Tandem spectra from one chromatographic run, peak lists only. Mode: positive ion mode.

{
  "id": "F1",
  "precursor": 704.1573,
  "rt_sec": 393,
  "moz": [365.136, 366.142, 99.078, 337.103, 117.089, 680.457, 115.071, 309.862],
  "height": [1.000, 0.139, 0.073, 0.064, 0.052, 0.043, 0.041, 0.040]
}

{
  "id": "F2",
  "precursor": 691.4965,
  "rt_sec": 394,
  "moz": [687.804, 108.081, 687.471, 117.087, 157.120, 233.176, 688.143, 99.076, 175.129, 688.469],
  "height": [1.000, 0.496, 0.430, 0.424, 0.406, 0.355, 0.355, 0.342, 0.321, 0.313]
}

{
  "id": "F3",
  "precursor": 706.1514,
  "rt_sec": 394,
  "moz": [365.136, 706.150, 366.139, 117.091],
  "height": [1.000, 0.227, 0.183, 0.041]
}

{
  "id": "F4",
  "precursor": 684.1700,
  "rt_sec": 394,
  "moz": [366.141, 117.088, 108.083, 365.131, 175.129, 233.173, 367.145, 115.071, 157.119, 380.248],
  "height": [1.000, 0.896, 0.832, 0.733, 0.708, 0.458, 0.405, 0.312, 0.219, 0.219]
}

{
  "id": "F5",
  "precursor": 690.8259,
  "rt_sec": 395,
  "moz": [687.135, 687.472, 175.130, 137.105, 117.086, 687.802, 166.127, 115.072, 233.174, 159.136],
  "height": [1.000, 0.670, 0.322, 0.276, 0.269, 0.175, 0.151, 0.129, 0.119, 0.107]
}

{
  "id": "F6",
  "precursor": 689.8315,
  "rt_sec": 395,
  "moz": [687.135, 686.802, 687.472, 687.804, 117.089, 175.131, 233.174, 166.127, 108.083, 186.123],
  "height": [1.000, 0.639, 0.620, 0.612, 0.171, 0.126, 0.124, 0.103, 0.095, 0.090]
}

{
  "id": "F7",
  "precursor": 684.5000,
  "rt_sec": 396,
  "moz": [117.088, 175.130, 137.103, 115.072, 108.082, 233.175, 366.143, 166.124, 365.136, 338.113],
  "height": [1.000, 0.949, 0.474, 0.385, 0.374, 0.342, 0.265, 0.236, 0.231, 0.203]
}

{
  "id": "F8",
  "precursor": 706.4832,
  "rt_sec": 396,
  "moz": [365.135, 706.487, 366.138, 467.808, 363.905, 337.108, 409.258, 331.733, 367.144, 117.087],
  "height": [1.000, 0.460, 0.294, 0.055, 0.050, 0.045, 0.044, 0.042, 0.042, 0.041]
}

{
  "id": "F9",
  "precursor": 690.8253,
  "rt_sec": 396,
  "moz": [687.133, 687.475, 117.088, 687.801, 137.104, 186.124, 166.127, 215.144, 115.070, 233.175],
  "height": [1.000, 0.702, 0.452, 0.398, 0.365, 0.320, 0.317, 0.270, 0.233, 0.228]
}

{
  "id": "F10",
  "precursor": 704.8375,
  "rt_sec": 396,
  "moz": [365.137, 366.138, 193.775, 337.104, 701.486, 233.175, 344.907],
  "height": [1.000, 0.127, 0.056, 0.049, 0.044, 0.041, 0.041]
}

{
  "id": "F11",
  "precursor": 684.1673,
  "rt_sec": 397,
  "moz": [117.087, 108.081, 175.129, 233.175, 366.139, 115.072, 137.103, 166.125, 262.196, 365.138],
  "height": [1.000, 0.691, 0.644, 0.592, 0.546, 0.451, 0.316, 0.311, 0.250, 0.235]
}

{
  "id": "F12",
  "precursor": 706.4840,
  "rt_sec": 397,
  "moz": [365.137, 706.484, 117.088, 366.143],
  "height": [1.000, 0.215, 0.111, 0.101]
}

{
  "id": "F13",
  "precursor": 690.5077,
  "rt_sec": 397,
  "moz": [687.472, 687.134, 233.174, 686.800, 117.087, 687.806, 175.128, 108.083, 156.094, 87.038],
  "height": [1.000, 0.853, 0.631, 0.569, 0.561, 0.471, 0.451, 0.416, 0.227, 0.216]
}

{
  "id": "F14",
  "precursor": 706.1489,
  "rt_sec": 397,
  "moz": [365.137, 706.146, 366.144, 117.086, 704.156],
  "height": [1.000, 0.357, 0.188, 0.050, 0.041]
}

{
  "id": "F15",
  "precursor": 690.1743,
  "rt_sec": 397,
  "moz": [687.132, 686.801, 687.466, 117.088, 108.083, 166.123, 137.102, 215.153, 195.148, 157.120],
  "height": [1.000, 0.923, 0.849, 0.555, 0.534, 0.407, 0.287, 0.285, 0.278, 0.251]
}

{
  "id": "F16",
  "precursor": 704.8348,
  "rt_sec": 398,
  "moz": [365.136, 366.139, 117.087, 248.164, 233.172, 177.128],
  "height": [1.000, 0.127, 0.045, 0.044, 0.043, 0.042]
}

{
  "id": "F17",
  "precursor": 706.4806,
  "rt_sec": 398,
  "moz": [365.138, 706.482, 366.138, 117.087, 175.131, 157.115, 367.141, 704.514, 99.077],
  "height": [1.000, 0.510, 0.175, 0.097, 0.063, 0.051, 0.045, 0.042, 0.041]
}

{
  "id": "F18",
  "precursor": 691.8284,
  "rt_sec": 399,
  "moz": [117.088, 137.104, 175.129, 233.172, 166.127, 244.165, 157.118, 115.071, 195.803, 224.168],
  "height": [1.000, 0.755, 0.749, 0.739, 0.637, 0.537, 0.388, 0.361, 0.347, 0.341]
}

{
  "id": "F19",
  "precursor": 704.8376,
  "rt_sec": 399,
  "moz": [365.135, 366.137, 155.074, 175.132, 166.128, 117.085, 87.040, 233.173, 349.251, 265.198],
  "height": [1.000, 0.142, 0.099, 0.084, 0.082, 0.072, 0.062, 0.060, 0.054, 0.053]
}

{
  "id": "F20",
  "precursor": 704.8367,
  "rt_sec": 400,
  "moz": [365.136, 175.130, 366.142, 117.088, 233.173, 328.177, 108.083, 261.141, 157.122, 273.192],
  "height": [1.000, 0.192, 0.176, 0.134, 0.079, 0.058, 0.048, 0.044, 0.043, 0.042]
}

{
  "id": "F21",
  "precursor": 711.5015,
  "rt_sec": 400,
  "moz": [365.135, 366.138, 367.140, 175.128, 302.206, 166.123, 206.137, 679.447, 425.317, 87.039],
  "height": [1.000, 0.498, 0.225, 0.155, 0.143, 0.123, 0.107, 0.099, 0.086, 0.081]
}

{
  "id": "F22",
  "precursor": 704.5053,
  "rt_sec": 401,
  "moz": [365.135, 117.089, 366.138, 383.264, 357.203, 438.282, 101.089, 290.157, 99.074, 261.143],
  "height": [1.000, 0.164, 0.128, 0.059, 0.051, 0.051, 0.049, 0.043, 0.042, 0.042]
}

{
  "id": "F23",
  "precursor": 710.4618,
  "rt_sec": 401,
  "moz": [365.137, 706.815, 707.152, 366.140, 706.488, 707.482, 166.124, 117.086],
  "height": [1.000, 0.364, 0.358, 0.252, 0.199, 0.096, 0.082, 0.054]
}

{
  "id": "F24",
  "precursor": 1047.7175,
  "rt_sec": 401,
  "moz": [1047.729, 1045.735, 1045.812, 737.499, 1045.232, 505.338, 115.072, 117.087, 265.185, 796.542],
  "height": [1.000, 0.136, 0.077, 0.075, 0.068, 0.064, 0.061, 0.059, 0.052, 0.048]
}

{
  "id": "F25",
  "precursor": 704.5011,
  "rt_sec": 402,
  "moz": [365.138, 366.139, 175.131, 438.295, 99.077, 117.087, 271.167, 215.165, 115.072, 233.114],
  "height": [1.000, 0.099, 0.092, 0.088, 0.079, 0.076, 0.076, 0.075, 0.068, 0.068]
}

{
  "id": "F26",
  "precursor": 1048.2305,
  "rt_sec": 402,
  "moz": [1048.227, 1046.722, 1045.758, 1045.247, 563.378, 447.275, 1046.233, 738.532, 259.135, 290.145],
  "height": [1.000, 0.163, 0.073, 0.061, 0.054, 0.053, 0.052, 0.036, 0.034, 0.033]
}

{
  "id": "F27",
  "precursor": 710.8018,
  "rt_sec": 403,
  "moz": [365.136, 366.138, 706.816, 707.152, 707.487, 117.087, 175.138, 367.144, 337.105, 707.816],
  "height": [1.000, 0.375, 0.274, 0.258, 0.205, 0.140, 0.109, 0.093, 0.087, 0.082]
}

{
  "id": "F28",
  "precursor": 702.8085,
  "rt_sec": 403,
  "moz": [365.139, 175.130, 380.244, 117.087, 554.376, 438.289, 467.308, 525.349, 409.269, 554.867],
  "height": [1.000, 0.278, 0.268, 0.250, 0.231, 0.204, 0.198, 0.192, 0.189, 0.188]
}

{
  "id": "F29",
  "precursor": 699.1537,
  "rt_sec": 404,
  "moz": [409.268, 247.829, 380.245, 496.332, 505.331, 438.287, 186.119, 115.069, 248.163, 621.416],
  "height": [1.000, 0.713, 0.583, 0.564, 0.539, 0.533, 0.499, 0.455, 0.455, 0.430]
}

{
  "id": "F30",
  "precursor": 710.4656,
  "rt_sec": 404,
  "moz": [365.136, 706.817, 707.152, 706.484, 366.139, 707.479, 367.144, 707.821, 175.126, 117.083],
  "height": [1.000, 0.759, 0.541, 0.278, 0.220, 0.102, 0.063, 0.059, 0.057, 0.056]
}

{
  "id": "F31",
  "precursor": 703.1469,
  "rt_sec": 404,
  "moz": [365.135, 175.130, 525.847, 467.809, 381.249, 108.081, 612.405, 186.124, 233.173, 438.785],
  "height": [1.000, 0.308, 0.225, 0.204, 0.185, 0.177, 0.172, 0.160, 0.158, 0.156]
}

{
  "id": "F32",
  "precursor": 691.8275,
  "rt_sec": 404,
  "moz": [117.087, 108.081, 175.131, 195.148, 166.125, 137.103, 186.120, 99.076, 233.177, 195.802],
  "height": [1.000, 0.937, 0.814, 0.582, 0.523, 0.459, 0.425, 0.403, 0.402, 0.400]
}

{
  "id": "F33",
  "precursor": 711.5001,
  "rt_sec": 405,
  "moz": [365.137, 366.141, 175.130, 233.174, 108.083, 215.142, 273.191, 87.040, 707.484, 367.143],
  "height": [1.000, 0.775, 0.315, 0.262, 0.245, 0.221, 0.182, 0.135, 0.135, 0.133]
}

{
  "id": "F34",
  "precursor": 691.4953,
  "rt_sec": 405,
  "moz": [117.087, 108.082, 175.132, 137.104, 166.125, 233.175, 215.146, 195.148, 505.334, 157.120],
  "height": [1.000, 0.857, 0.816, 0.781, 0.752, 0.700, 0.605, 0.481, 0.350, 0.330]
}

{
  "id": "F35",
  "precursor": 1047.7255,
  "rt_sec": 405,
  "moz": [1047.726, 1045.756, 1045.255, 853.584, 117.091, 796.538, 273.184, 679.459, 564.379, 157.120],
  "height": [1.000, 0.097, 0.082, 0.069, 0.060, 0.046, 0.045, 0.034, 0.032, 0.031]
}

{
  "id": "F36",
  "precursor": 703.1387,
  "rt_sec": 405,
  "moz": [365.135, 117.088, 175.133, 438.793, 496.830, 233.173, 351.222, 438.284, 467.303, 563.382],
  "height": [1.000, 0.295, 0.245, 0.204, 0.191, 0.185, 0.166, 0.142, 0.132, 0.130]
}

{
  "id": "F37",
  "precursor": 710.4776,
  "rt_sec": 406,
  "moz": [365.136, 706.818, 707.150, 707.489, 366.138, 706.477, 117.086, 175.132, 707.827, 115.070],
  "height": [1.000, 0.939, 0.678, 0.331, 0.281, 0.250, 0.105, 0.090, 0.085, 0.061]
}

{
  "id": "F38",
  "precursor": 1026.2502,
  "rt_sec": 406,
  "moz": [233.174, 175.131, 117.087, 204.155, 349.261, 291.218, 99.074, 157.122, 108.082, 166.124],
  "height": [1.000, 0.706, 0.697, 0.332, 0.331, 0.301, 0.289, 0.264, 0.216, 0.204]
}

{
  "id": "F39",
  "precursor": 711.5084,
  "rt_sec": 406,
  "moz": [365.137, 366.145, 224.167, 621.431, 707.833, 233.170, 117.086, 707.490, 175.131, 253.845],
  "height": [1.000, 0.824, 0.397, 0.358, 0.316, 0.257, 0.251, 0.238, 0.222, 0.208]
}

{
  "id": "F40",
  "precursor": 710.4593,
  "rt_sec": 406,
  "moz": [706.816, 365.136, 707.151, 706.482, 366.139, 707.491, 117.087, 166.127, 707.808, 137.102],
  "height": [1.000, 0.752, 0.454, 0.245, 0.234, 0.226, 0.120, 0.092, 0.077, 0.057]
}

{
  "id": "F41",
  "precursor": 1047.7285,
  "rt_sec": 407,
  "moz": [1047.728, 1045.746, 1045.241, 911.636, 969.677, 912.629, 679.469, 273.185, 213.791, 795.534],
  "height": [1.000, 0.094, 0.057, 0.045, 0.033, 0.030, 0.029, 0.026, 0.025, 0.024]
}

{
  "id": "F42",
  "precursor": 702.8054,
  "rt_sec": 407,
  "moz": [365.138, 467.309, 175.131, 99.077, 389.251, 233.173, 409.263, 186.122, 525.348, 117.089],
  "height": [1.000, 0.854, 0.655, 0.552, 0.537, 0.495, 0.476, 0.374, 0.374, 0.370]
}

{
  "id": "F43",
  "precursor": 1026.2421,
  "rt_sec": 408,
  "moz": [117.088, 175.131, 291.215, 115.073, 233.178, 166.125, 349.257, 292.222, 157.119, 262.198],
  "height": [1.000, 0.740, 0.506, 0.490, 0.446, 0.388, 0.345, 0.314, 0.283, 0.225]
}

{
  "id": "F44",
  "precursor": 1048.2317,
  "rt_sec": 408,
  "moz": [1048.227, 1045.759, 1045.241, 853.584, 1046.259, 795.535, 1045.675, 157.114, 621.420, 737.489],
  "height": [1.000, 0.082, 0.049, 0.043, 0.037, 0.033, 0.021, 0.021, 0.019, 0.018]
}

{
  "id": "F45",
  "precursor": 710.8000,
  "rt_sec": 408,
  "moz": [365.136, 707.152, 707.487, 366.138, 706.814, 707.823, 175.128, 233.174, 166.125, 101.092],
  "height": [1.000, 0.822, 0.459, 0.406, 0.338, 0.165, 0.113, 0.109, 0.103, 0.101]
}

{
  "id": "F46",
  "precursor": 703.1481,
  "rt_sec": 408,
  "moz": [365.137, 117.087, 175.132, 233.175, 186.124, 525.350, 108.080, 137.104, 438.790, 115.073],
  "height": [1.000, 0.490, 0.406, 0.353, 0.266, 0.229, 0.210, 0.208, 0.203, 0.200]
}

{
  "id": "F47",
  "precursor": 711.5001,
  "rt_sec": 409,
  "moz": [365.137, 366.138, 175.133, 707.810, 166.123, 99.075, 186.120, 621.415, 679.465, 707.480],
  "height": [1.000, 0.478, 0.474, 0.250, 0.207, 0.190, 0.187, 0.173, 0.171, 0.156]
}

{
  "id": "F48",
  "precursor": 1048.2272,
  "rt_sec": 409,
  "moz": [1048.228, 1045.749, 1045.252, 1046.247, 331.227, 628.879, 264.182, 235.163, 969.668, 621.405],
  "height": [1.000, 0.098, 0.093, 0.074, 0.024, 0.022, 0.021, 0.019, 0.019, 0.019]
}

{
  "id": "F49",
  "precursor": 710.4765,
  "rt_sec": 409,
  "moz": [706.815, 365.136, 707.153, 706.480, 707.480, 366.139, 117.088, 707.826, 175.133, 233.174],
  "height": [1.000, 0.838, 0.682, 0.468, 0.260, 0.243, 0.154, 0.131, 0.090, 0.080]
}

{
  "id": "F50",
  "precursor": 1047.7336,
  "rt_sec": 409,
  "moz": [1047.729, 1045.751, 1045.240, 186.122, 621.404, 911.628, 738.501, 853.565, 235.165, 117.089],
  "height": [1.000, 0.199, 0.134, 0.036, 0.031, 0.027, 0.023, 0.021, 0.019, 0.018]
}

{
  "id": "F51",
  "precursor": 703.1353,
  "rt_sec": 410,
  "moz": [365.136, 117.088, 175.129, 467.813, 186.123, 115.070, 496.335, 438.289, 525.354, 233.167],
  "height": [1.000, 0.516, 0.324, 0.289, 0.227, 0.223, 0.217, 0.208, 0.204, 0.188]
}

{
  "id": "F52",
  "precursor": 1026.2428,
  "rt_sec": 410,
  "moz": [175.131, 233.174, 117.087, 291.216, 262.196, 115.072, 157.121, 99.077, 349.258, 166.127],
  "height": [1.000, 0.864, 0.709, 0.479, 0.419, 0.343, 0.343, 0.268, 0.263, 0.258]
}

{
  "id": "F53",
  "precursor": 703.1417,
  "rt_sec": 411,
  "moz": [365.138, 175.131, 117.087, 267.178, 291.212, 409.774, 186.123, 447.289, 439.289, 233.173],
  "height": [1.000, 0.861, 0.634, 0.349, 0.342, 0.327, 0.322, 0.309, 0.298, 0.265]
}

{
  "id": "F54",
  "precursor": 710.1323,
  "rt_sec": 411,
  "moz": [706.483, 706.816, 365.137, 707.148, 366.143, 707.489, 706.140, 175.130, 233.172, 117.088],
  "height": [1.000, 0.797, 0.431, 0.406, 0.178, 0.164, 0.161, 0.061, 0.053, 0.053]
}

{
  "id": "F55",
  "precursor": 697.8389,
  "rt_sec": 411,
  "moz": [438.287, 409.266, 496.328, 467.309, 447.294, 302.207, 380.247, 554.369, 525.351, 117.087],
  "height": [1.000, 0.849, 0.746, 0.738, 0.687, 0.667, 0.654, 0.562, 0.549, 0.531]
}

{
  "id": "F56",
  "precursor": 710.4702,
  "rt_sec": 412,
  "moz": [706.818, 365.136, 707.151, 706.482, 366.138, 707.482, 186.125, 175.131, 117.086, 233.174],
  "height": [1.000, 0.677, 0.458, 0.288, 0.149, 0.137, 0.062, 0.060, 0.058, 0.052]
}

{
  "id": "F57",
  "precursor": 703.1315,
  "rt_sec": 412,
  "moz": [365.138, 117.087, 175.134, 233.173, 99.077, 496.329, 409.267, 186.121, 115.072, 291.216],
  "height": [1.000, 0.674, 0.517, 0.458, 0.363, 0.336, 0.313, 0.290, 0.283, 0.275]
}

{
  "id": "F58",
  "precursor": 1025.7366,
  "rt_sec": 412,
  "moz": [233.173, 175.132, 117.089, 101.094, 291.215, 157.119, 108.082, 137.104, 465.343, 166.125],
  "height": [1.000, 0.720, 0.710, 0.512, 0.413, 0.389, 0.331, 0.328, 0.287, 0.280]
}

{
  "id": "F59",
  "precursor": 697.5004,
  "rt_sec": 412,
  "moz": [186.123, 409.268, 554.369, 267.180, 409.767, 467.809, 438.289, 505.337, 525.349, 467.314],
  "height": [1.000, 0.890, 0.809, 0.777, 0.659, 0.634, 0.611, 0.589, 0.583, 0.572]
}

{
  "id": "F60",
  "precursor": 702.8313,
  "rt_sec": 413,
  "moz": [365.137, 117.088, 438.792, 409.269, 438.288, 175.131, 380.248, 186.123, 99.076, 233.174],
  "height": [1.000, 0.802, 0.748, 0.589, 0.580, 0.578, 0.565, 0.522, 0.502, 0.493]
}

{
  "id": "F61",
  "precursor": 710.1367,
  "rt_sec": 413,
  "moz": [706.483, 706.818, 365.135, 707.150, 706.146, 707.491, 707.815, 366.138, 99.078, 175.134],
  "height": [1.000, 0.935, 0.488, 0.375, 0.193, 0.161, 0.079, 0.072, 0.057, 0.053]
}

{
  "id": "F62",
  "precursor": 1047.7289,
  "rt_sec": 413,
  "moz": [1047.725, 1045.251, 1045.752, 737.519, 679.458, 853.586, 1045.652, 273.696, 795.543, 186.120],
  "height": [1.000, 0.161, 0.152, 0.047, 0.046, 0.045, 0.038, 0.030, 0.026, 0.026]
}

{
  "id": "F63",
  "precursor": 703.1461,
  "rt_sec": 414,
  "moz": [365.137, 175.131, 117.087, 438.287, 233.177, 286.858, 99.077, 409.271, 273.190, 438.786],
  "height": [1.000, 0.422, 0.382, 0.345, 0.308, 0.213, 0.212, 0.204, 0.202, 0.197]
}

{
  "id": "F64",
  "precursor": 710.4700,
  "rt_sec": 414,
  "moz": [365.135, 706.817, 707.153, 706.481, 707.486, 366.135, 707.819, 117.089, 108.081, 215.150],
  "height": [1.000, 0.968, 0.646, 0.231, 0.166, 0.160, 0.155, 0.069, 0.066, 0.058]
}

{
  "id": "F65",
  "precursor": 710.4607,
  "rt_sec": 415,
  "moz": [706.820, 365.135, 707.155, 366.140, 706.479, 707.484, 175.132, 710.466, 117.085, 166.126],
  "height": [1.000, 0.948, 0.778, 0.481, 0.371, 0.230, 0.157, 0.136, 0.099, 0.097]
}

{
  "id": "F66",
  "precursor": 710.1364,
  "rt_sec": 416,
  "moz": [706.483, 365.137, 706.817, 707.149, 366.139, 706.150, 707.483, 117.087, 447.292, 233.169],
  "height": [1.000, 0.756, 0.726, 0.410, 0.143, 0.130, 0.107, 0.100, 0.062, 0.046]
}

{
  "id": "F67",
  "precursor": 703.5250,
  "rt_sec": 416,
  "moz": [365.136, 117.087, 175.130, 157.120, 115.072, 233.175, 137.103, 166.125, 409.269, 363.912],
  "height": [1.000, 0.727, 0.337, 0.273, 0.255, 0.250, 0.226, 0.224, 0.205, 0.189]
}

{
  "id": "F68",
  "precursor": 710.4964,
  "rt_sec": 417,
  "moz": [365.136, 706.815, 707.153, 366.138, 707.491, 706.486, 137.104, 707.825, 117.088, 99.074],
  "height": [1.000, 0.890, 0.475, 0.360, 0.278, 0.277, 0.080, 0.072, 0.068, 0.066]
}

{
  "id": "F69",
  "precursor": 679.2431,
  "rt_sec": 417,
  "moz": [365.136, 337.105, 366.140, 117.087, 338.107, 175.131, 367.143, 115.073],
  "height": [1.000, 0.440, 0.259, 0.104, 0.096, 0.067, 0.046, 0.044]
}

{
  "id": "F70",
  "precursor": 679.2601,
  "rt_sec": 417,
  "moz": [365.135, 337.105, 366.138, 117.087, 338.109, 175.131, 365.089, 367.141],
  "height": [1.000, 0.517, 0.256, 0.114, 0.094, 0.086, 0.050, 0.046]
}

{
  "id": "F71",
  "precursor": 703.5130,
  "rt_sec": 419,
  "moz": [365.138, 117.088, 175.130, 233.177, 108.081, 115.071, 99.076, 87.040, 224.169, 137.103],
  "height": [1.000, 0.560, 0.384, 0.302, 0.291, 0.240, 0.191, 0.160, 0.159, 0.150]
}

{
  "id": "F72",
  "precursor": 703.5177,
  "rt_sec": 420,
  "moz": [365.137, 115.071, 117.088, 175.133, 233.177, 166.127, 137.105, 291.214, 101.095, 496.330],
  "height": [1.000, 0.379, 0.331, 0.299, 0.281, 0.256, 0.236, 0.225, 0.175, 0.163]
}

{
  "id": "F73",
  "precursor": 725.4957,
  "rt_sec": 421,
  "moz": [725.503, 663.449, 685.427, 664.455, 607.395, 552.338, 551.324, 608.397, 99.076, 233.167],
  "height": [1.000, 0.970, 0.510, 0.449, 0.382, 0.341, 0.291, 0.287, 0.267, 0.216]
}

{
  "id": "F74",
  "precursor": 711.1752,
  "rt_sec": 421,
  "moz": [365.136, 366.143, 117.087, 175.130, 233.172, 273.182, 101.089, 447.292, 707.480, 166.125],
  "height": [1.000, 0.641, 0.399, 0.209, 0.200, 0.186, 0.134, 0.134, 0.125, 0.117]
}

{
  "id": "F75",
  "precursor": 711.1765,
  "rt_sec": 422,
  "moz": [365.136, 366.139, 175.132, 117.087, 108.083, 215.144, 166.126, 115.072, 137.106, 291.215],
  "height": [1.000, 0.573, 0.286, 0.239, 0.216, 0.164, 0.146, 0.145, 0.142, 0.131]
}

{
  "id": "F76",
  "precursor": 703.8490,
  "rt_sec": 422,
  "moz": [365.137, 175.131, 117.087, 166.124, 366.143, 115.072, 137.104, 108.083, 159.138, 233.174],
  "height": [1.000, 0.348, 0.243, 0.233, 0.150, 0.137, 0.134, 0.125, 0.123, 0.121]
}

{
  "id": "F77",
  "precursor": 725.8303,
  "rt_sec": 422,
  "moz": [663.449, 725.828, 664.465, 117.085, 495.272, 607.404, 383.139, 262.196, 552.323, 723.505],
  "height": [1.000, 0.623, 0.483, 0.370, 0.342, 0.332, 0.318, 0.288, 0.284, 0.270]
}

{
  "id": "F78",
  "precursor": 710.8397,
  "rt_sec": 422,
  "moz": [365.136, 366.138, 707.158, 117.087, 175.133, 233.172, 707.483, 137.101, 706.823, 108.082],
  "height": [1.000, 0.321, 0.218, 0.214, 0.181, 0.160, 0.115, 0.110, 0.105, 0.078]
}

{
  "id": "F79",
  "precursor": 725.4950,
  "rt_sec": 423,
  "moz": [663.450, 725.494, 551.322, 664.473, 607.394, 563.378, 495.260, 342.216, 409.192, 115.073],
  "height": [1.000, 0.724, 0.456, 0.433, 0.319, 0.311, 0.299, 0.244, 0.209, 0.189]
}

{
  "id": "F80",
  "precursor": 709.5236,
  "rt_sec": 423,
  "moz": [365.136, 706.483, 706.149, 706.814, 366.139, 707.153, 175.132, 117.086, 707.822, 707.495],
  "height": [1.000, 0.560, 0.456, 0.349, 0.246, 0.227, 0.107, 0.097, 0.068, 0.061]
}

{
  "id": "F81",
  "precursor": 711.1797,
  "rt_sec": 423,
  "moz": [365.136, 366.141, 117.088, 175.129, 137.103, 108.082, 166.128, 115.073, 101.093, 233.173],
  "height": [1.000, 0.456, 0.354, 0.321, 0.300, 0.259, 0.210, 0.201, 0.182, 0.181]
}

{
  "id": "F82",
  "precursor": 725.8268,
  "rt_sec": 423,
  "moz": [664.461, 663.455, 175.130, 233.175, 607.395, 551.330, 495.251, 117.095, 247.830, 723.167],
  "height": [1.000, 0.632, 0.614, 0.453, 0.426, 0.314, 0.287, 0.247, 0.238, 0.233]
}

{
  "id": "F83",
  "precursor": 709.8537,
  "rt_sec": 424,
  "moz": [365.137, 366.138, 706.150, 706.480, 706.824, 707.479, 707.147, 117.086, 101.091, 108.080],
  "height": [1.000, 0.403, 0.363, 0.354, 0.203, 0.152, 0.150, 0.148, 0.130, 0.120]
}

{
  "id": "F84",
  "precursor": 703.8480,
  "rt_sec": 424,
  "moz": [365.136, 108.082, 175.132, 117.088, 137.104, 166.125, 115.072, 366.138, 99.077, 176.135],
  "height": [1.000, 0.370, 0.365, 0.339, 0.283, 0.244, 0.193, 0.146, 0.130, 0.128]
}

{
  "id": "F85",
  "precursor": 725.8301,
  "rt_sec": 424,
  "moz": [725.831, 663.450, 664.470, 607.387, 233.176, 551.320, 175.134, 685.430, 137.107, 467.819],
  "height": [1.000, 0.553, 0.269, 0.234, 0.190, 0.183, 0.169, 0.160, 0.142, 0.106]
}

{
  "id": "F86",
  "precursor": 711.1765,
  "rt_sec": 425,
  "moz": [365.136, 117.088, 366.141, 175.131, 233.179, 108.082, 101.091, 166.124, 157.121, 137.105],
  "height": [1.000, 0.728, 0.631, 0.470, 0.346, 0.316, 0.304, 0.299, 0.246, 0.236]
}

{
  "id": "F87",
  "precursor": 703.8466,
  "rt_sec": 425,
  "moz": [365.137, 117.089, 175.132, 99.076, 233.175, 87.037, 366.140, 137.104, 157.120, 291.218],
  "height": [1.000, 0.337, 0.276, 0.216, 0.155, 0.150, 0.147, 0.130, 0.114, 0.104]
}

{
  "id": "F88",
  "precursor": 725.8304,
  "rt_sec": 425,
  "moz": [725.831, 607.392, 663.445, 99.076, 664.458, 495.263, 175.129, 117.088, 552.343, 551.320],
  "height": [1.000, 0.213, 0.190, 0.171, 0.162, 0.151, 0.149, 0.143, 0.143, 0.121]
}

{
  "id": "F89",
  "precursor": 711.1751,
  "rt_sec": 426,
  "moz": [365.137, 233.176, 117.087, 366.139, 108.082, 166.125, 87.038, 195.801, 709.599, 206.140],
  "height": [1.000, 0.542, 0.503, 0.434, 0.277, 0.267, 0.257, 0.238, 0.220, 0.213]
}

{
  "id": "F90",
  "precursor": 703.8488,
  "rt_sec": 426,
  "moz": [365.136, 175.131, 117.087, 108.082, 233.176, 366.139, 166.128, 137.105, 99.075, 291.216],
  "height": [1.000, 0.430, 0.313, 0.288, 0.221, 0.218, 0.191, 0.150, 0.148, 0.143]
}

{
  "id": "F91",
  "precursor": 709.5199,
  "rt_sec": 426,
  "moz": [365.137, 366.144, 706.480, 117.088, 706.817, 706.145, 166.130, 108.082, 175.130, 707.477],
  "height": [1.000, 0.340, 0.245, 0.206, 0.196, 0.157, 0.120, 0.117, 0.091, 0.080]
}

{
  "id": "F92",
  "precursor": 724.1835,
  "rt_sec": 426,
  "moz": [663.453, 664.456, 233.180, 108.079, 290.152, 155.072, 495.261, 607.380, 99.075, 117.086],
  "height": [1.000, 0.444, 0.416, 0.377, 0.374, 0.327, 0.319, 0.288, 0.245, 0.234]
}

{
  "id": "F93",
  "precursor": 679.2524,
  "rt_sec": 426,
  "moz": [365.136, 337.105, 366.135, 338.110, 367.145],
  "height": [1.000, 0.417, 0.234, 0.091, 0.048]
}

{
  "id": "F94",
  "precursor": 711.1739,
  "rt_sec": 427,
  "moz": [365.137, 366.139, 108.082, 99.075, 117.088, 175.130, 195.147, 166.124, 233.175, 157.102],
  "height": [1.000, 0.460, 0.398, 0.397, 0.368, 0.300, 0.281, 0.266, 0.248, 0.231]
}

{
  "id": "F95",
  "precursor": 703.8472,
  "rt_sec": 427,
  "moz": [365.137, 117.087, 175.129, 233.173, 291.219, 108.082, 101.093, 195.146, 366.139, 215.156],
  "height": [1.000, 0.470, 0.468, 0.242, 0.203, 0.172, 0.165, 0.158, 0.149, 0.133]
}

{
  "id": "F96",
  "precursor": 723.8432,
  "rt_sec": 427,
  "moz": [663.461, 117.087, 664.452, 328.185, 607.376, 175.137, 597.316, 166.128, 551.324, 554.361],
  "height": [1.000, 0.626, 0.604, 0.418, 0.360, 0.298, 0.276, 0.262, 0.262, 0.249]
}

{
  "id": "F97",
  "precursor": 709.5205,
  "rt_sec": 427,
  "moz": [365.137, 366.139, 706.478, 706.145, 117.089, 175.133, 706.828, 233.175, 447.293, 707.489],
  "height": [1.000, 0.346, 0.191, 0.164, 0.158, 0.127, 0.098, 0.091, 0.088, 0.073]
}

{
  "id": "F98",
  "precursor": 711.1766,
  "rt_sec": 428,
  "moz": [365.137, 117.087, 175.132, 366.142, 108.081, 233.174, 273.189, 186.125, 81.027, 215.146],
  "height": [1.000, 0.880, 0.871, 0.607, 0.449, 0.443, 0.418, 0.329, 0.321, 0.316]
}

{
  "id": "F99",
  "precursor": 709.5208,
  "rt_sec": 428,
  "moz": [365.135, 366.139, 117.088, 706.486, 166.126, 175.129, 706.814, 233.169, 706.151, 99.076],
  "height": [1.000, 0.316, 0.243, 0.236, 0.203, 0.163, 0.133, 0.123, 0.110, 0.097]
}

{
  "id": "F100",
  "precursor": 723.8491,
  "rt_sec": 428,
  "moz": [663.456, 664.457, 607.388, 117.087, 213.116, 175.130, 409.262, 551.315, 306.207, 233.176],
  "height": [1.000, 0.752, 0.578, 0.427, 0.385, 0.344, 0.307, 0.303, 0.293, 0.275]
}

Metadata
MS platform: maXis
Run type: blank
Study: DrugMetabolism
Tags: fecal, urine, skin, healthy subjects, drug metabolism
